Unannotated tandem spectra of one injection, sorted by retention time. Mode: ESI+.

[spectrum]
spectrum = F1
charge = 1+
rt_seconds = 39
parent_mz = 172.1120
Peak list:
172.1117 Th / 100
126.0370 Th / 52
148.9770 Th / 8
130.9663 Th / 5
125.9610 Th / 4
144.0809 Th / 2
126.9643 Th / 2
90.8688 Th / 2
144.0474 Th / 2
130.1227 Th / 2

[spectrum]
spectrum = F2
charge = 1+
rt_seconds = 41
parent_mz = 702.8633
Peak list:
226.9512 Th / 100
158.9639 Th / 73
90.9763 Th / 31

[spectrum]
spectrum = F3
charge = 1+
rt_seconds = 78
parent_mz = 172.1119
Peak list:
172.1118 Th / 100
126.0371 Th / 19
148.9769 Th / 5
130.9661 Th / 3
105.0434 Th / 2
107.9506 Th / 1
72.0907 Th / 1
87.1010 Th / 1
118.8644 Th / 1
122.8864 Th / 1
131.0634 Th / 1
125.9599 Th / 1
152.0706 Th / 1
52.9139 Th / 1
131.9947 Th / 1
77.9355 Th / 1
70.9758 Th / 1

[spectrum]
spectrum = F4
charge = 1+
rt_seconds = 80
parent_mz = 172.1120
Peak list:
172.1119 Th / 100
126.0370 Th / 18
148.9766 Th / 4
130.9658 Th / 2
144.0470 Th / 2
166.9855 Th / 1
107.9506 Th / 1
125.9609 Th / 1
63.0577 Th / 1
70.9310 Th / 1
62.9334 Th / 1
84.0748 Th / 1

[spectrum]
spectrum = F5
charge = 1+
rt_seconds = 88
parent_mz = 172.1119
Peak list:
172.1117 Th / 100
126.0370 Th / 16
148.9762 Th / 4
130.9659 Th / 3
125.9609 Th / 2
112.0753 Th / 1
152.0198 Th / 1
166.9870 Th / 1
133.9586 Th / 1
114.0386 Th / 1
112.9683 Th / 1
131.0975 Th / 1
142.9607 Th / 1

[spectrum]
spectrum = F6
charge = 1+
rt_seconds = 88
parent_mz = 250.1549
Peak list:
205.0966 Th / 100
250.1563 Th / 98
160.0384 Th / 13
190.0858 Th / 7
204.1027 Th / 7
191.0893 Th / 6
172.7865 Th / 3
65.8964 Th / 3
177.2234 Th / 3
55.0698 Th / 3
103.0783 Th / 3
67.9419 Th / 3
85.0923 Th / 3
138.9297 Th / 3
115.9439 Th / 3
212.0166 Th / 3
68.9390 Th / 3

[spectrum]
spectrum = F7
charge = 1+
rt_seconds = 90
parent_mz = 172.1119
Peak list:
172.1118 Th / 100
126.0371 Th / 20
148.9769 Th / 3
130.9666 Th / 2
166.9872 Th / 2
130.1223 Th / 1
65.9198 Th / 1
125.9610 Th / 1
164.8762 Th / 1
131.8710 Th / 1
144.0891 Th / 1
127.0462 Th / 1

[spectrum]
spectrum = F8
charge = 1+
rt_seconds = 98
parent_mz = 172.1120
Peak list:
172.1120 Th / 100
126.0373 Th / 17
148.9769 Th / 4
130.9659 Th / 2
125.9614 Th / 2
157.0645 Th / 1
103.8717 Th / 1
112.0758 Th / 1
144.8403 Th / 1
113.9060 Th / 1
61.0624 Th / 1
66.8948 Th / 1
98.1028 Th / 1
132.9199 Th / 1
54.0640 Th / 1

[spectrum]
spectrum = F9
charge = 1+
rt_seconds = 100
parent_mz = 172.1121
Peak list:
172.1120 Th / 100
126.0372 Th / 15
148.9770 Th / 5
130.9658 Th / 3
125.9605 Th / 2
112.0752 Th / 1
166.9872 Th / 1
64.0030 Th / 1
113.8912 Th / 1
109.9759 Th / 1
86.0332 Th / 1
55.9057 Th / 1

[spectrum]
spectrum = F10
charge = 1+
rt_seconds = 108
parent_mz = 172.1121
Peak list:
172.1119 Th / 100
126.0371 Th / 13
148.9771 Th / 4
130.9660 Th / 2
166.9874 Th / 2
126.0905 Th / 1
114.8909 Th / 1
90.0476 Th / 1
139.8523 Th / 1
111.0625 Th / 1
112.0747 Th / 1
126.0667 Th / 1
69.8921 Th / 1
166.8405 Th / 1
77.0876 Th / 1
71.0851 Th / 1
71.9465 Th / 1
54.9781 Th / 1
59.0805 Th / 1

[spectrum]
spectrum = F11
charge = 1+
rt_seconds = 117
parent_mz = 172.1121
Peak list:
172.1118 Th / 100
126.0370 Th / 15
148.9767 Th / 5
130.9668 Th / 2
52.9175 Th / 1
107.9504 Th / 1
144.0481 Th / 1
58.9587 Th / 1
56.9262 Th / 1
79.8914 Th / 1
76.9090 Th / 1

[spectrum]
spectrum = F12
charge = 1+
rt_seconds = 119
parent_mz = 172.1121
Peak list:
172.1119 Th / 100
126.0370 Th / 13
148.9767 Th / 4
125.9608 Th / 2
130.9659 Th / 2
125.1522 Th / 1
141.9789 Th / 1
129.0692 Th / 1
170.1436 Th / 1
74.8904 Th / 1
116.8684 Th / 1
53.0414 Th / 1
160.8569 Th / 1
66.0435 Th / 1
145.0898 Th / 1
60.0506 Th / 1
59.0575 Th / 1
55.0572 Th / 1
58.9322 Th / 1

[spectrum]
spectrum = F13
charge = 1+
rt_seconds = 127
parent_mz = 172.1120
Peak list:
172.1119 Th / 100
126.0371 Th / 12
148.9771 Th / 5
130.9667 Th / 2
125.9610 Th / 1
98.0600 Th / 1
166.9872 Th / 1
89.0875 Th / 1
122.8349 Th / 1
99.0737 Th / 1
144.0472 Th / 1

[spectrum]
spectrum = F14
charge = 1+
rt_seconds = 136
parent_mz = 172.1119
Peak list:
172.1119 Th / 100
126.0370 Th / 11
148.9769 Th / 4
125.9612 Th / 2
130.9662 Th / 2
107.9504 Th / 2
93.0696 Th / 1
154.0847 Th / 1
90.0942 Th / 1
135.0382 Th / 1
137.0406 Th / 1
152.0138 Th / 1
130.0271 Th / 1
98.9985 Th / 1
166.9872 Th / 1

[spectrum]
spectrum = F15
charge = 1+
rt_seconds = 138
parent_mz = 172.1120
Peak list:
172.1118 Th / 100
126.0368 Th / 13
148.9769 Th / 7
130.9660 Th / 2
125.9605 Th / 2
125.9701 Th / 1
91.8707 Th / 1
73.0612 Th / 1
63.0737 Th / 1
65.0266 Th / 1
115.8935 Th / 1
156.2045 Th / 1
139.8495 Th / 1
112.0758 Th / 1
83.9521 Th / 1

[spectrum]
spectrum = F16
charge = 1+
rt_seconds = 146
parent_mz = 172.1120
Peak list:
172.1118 Th / 100
126.0369 Th / 12
148.9763 Th / 4
130.9658 Th / 2
125.9605 Th / 2
125.8707 Th / 1
152.0180 Th / 1
80.1122 Th / 1

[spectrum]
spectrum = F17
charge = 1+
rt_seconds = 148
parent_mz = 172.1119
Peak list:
172.1118 Th / 100
126.0370 Th / 13
148.9767 Th / 5
130.9663 Th / 1
166.9887 Th / 1
154.0877 Th / 1
104.8898 Th / 1
95.0311 Th / 1
69.0267 Th / 1

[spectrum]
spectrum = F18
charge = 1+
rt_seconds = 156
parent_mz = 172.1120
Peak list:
172.1116 Th / 100
126.0369 Th / 11
148.9767 Th / 4
130.9653 Th / 2
166.9868 Th / 2
113.0583 Th / 1
154.0853 Th / 1
125.9601 Th / 1
89.9067 Th / 1
57.0336 Th / 1

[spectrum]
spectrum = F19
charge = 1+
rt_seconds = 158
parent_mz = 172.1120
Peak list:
172.1118 Th / 100
126.0370 Th / 11
148.9768 Th / 4
130.9669 Th / 2
166.9882 Th / 2
154.0864 Th / 1
125.9610 Th / 1
69.0125 Th / 1
104.0585 Th / 1
71.9798 Th / 1
139.9881 Th / 1

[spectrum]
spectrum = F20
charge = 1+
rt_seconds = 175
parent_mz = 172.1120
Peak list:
172.1119 Th / 100
126.0370 Th / 12
148.9769 Th / 5
130.9659 Th / 3
154.0859 Th / 2
125.9604 Th / 1
103.0097 Th / 1
107.9502 Th / 1
134.0639 Th / 1
137.1056 Th / 1
73.0606 Th / 1
160.0365 Th / 1

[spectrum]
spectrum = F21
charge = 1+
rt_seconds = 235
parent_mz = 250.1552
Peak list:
250.1559 Th / 100
205.0967 Th / 83
160.0401 Th / 12
204.1028 Th / 9
190.0872 Th / 9
191.0896 Th / 5
204.2095 Th / 4
52.0779 Th / 3
67.0782 Th / 3

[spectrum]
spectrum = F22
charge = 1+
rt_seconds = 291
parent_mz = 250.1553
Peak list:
250.1561 Th / 100
205.0967 Th / 92
160.0388 Th / 15
190.0843 Th / 9
204.1002 Th / 6
122.0591 Th / 4
234.1292 Th / 3
139.9082 Th / 3
155.0326 Th / 3
232.1337 Th / 3
185.8739 Th / 3
134.0702 Th / 3

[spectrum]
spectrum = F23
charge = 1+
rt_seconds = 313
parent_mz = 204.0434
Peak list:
176.1069 Th / 100
204.0450 Th / 45
149.0837 Th / 29
129.1557 Th / 28
127.0990 Th / 27
187.8293 Th / 24
69.0954 Th / 24
102.0229 Th / 24
52.9060 Th / 22

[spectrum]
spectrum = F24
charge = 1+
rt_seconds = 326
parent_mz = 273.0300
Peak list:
156.0113 Th / 100
158.0068 Th / 90
108.0442 Th / 63
157.0152 Th / 7
273.0273 Th / 6
118.0231 Th / 5
116.0274 Th / 5
68.0493 Th / 4
110.0597 Th / 4
92.0493 Th / 3
109.0477 Th / 3

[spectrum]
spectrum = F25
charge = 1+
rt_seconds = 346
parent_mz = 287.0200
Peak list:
156.0113 Th / 100
108.0442 Th / 34
158.0066 Th / 13
132.0135 Th / 5
110.0597 Th / 4
177.0672 Th / 3
215.1264 Th / 3
287.0203 Th / 2
68.0494 Th / 2

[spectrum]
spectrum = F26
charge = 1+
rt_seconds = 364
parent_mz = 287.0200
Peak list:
156.0110 Th / 100
108.0440 Th / 36
158.0064 Th / 11
177.0672 Th / 4
132.0132 Th / 3
68.0490 Th / 3
287.0161 Th / 3
215.1251 Th / 2
110.0596 Th / 2

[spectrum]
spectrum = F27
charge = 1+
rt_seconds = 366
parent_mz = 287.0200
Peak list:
156.0111 Th / 100
108.0440 Th / 36
158.0066 Th / 13
132.0135 Th / 4
177.0673 Th / 4
68.0492 Th / 4
215.1249 Th / 3
287.0179 Th / 3

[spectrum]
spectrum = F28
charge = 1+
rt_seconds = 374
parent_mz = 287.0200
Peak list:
156.0112 Th / 100
108.0441 Th / 35
158.0066 Th / 13
68.0491 Th / 4
132.0133 Th / 4
215.1253 Th / 4
177.0671 Th / 3
287.0171 Th / 3
110.0600 Th / 3

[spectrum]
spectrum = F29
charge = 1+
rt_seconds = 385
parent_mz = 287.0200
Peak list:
156.0114 Th / 100
108.0442 Th / 34
158.0067 Th / 12
132.0137 Th / 4
215.1254 Th / 4
68.0493 Th / 4
287.0182 Th / 3
110.0599 Th / 2

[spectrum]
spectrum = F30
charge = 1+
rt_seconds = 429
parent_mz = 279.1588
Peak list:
204.0433 Th / 100
124.0867 Th / 90
149.0220 Th / 42
191.1061 Th / 40
156.0108 Th / 38
219.1007 Th / 37
72.9012 Th / 35
273.1612 Th / 32
219.0585 Th / 28
279.1600 Th / 27
94.0659 Th / 26
266.2422 Th / 25
50.0420 Th / 25
173.0604 Th / 24
62.9222 Th / 24
128.9399 Th / 23
250.9484 Th / 23

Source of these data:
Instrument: Q Exactive
Study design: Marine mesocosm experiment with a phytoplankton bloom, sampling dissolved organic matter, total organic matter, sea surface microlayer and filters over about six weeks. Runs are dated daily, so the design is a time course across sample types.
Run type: blank
Study: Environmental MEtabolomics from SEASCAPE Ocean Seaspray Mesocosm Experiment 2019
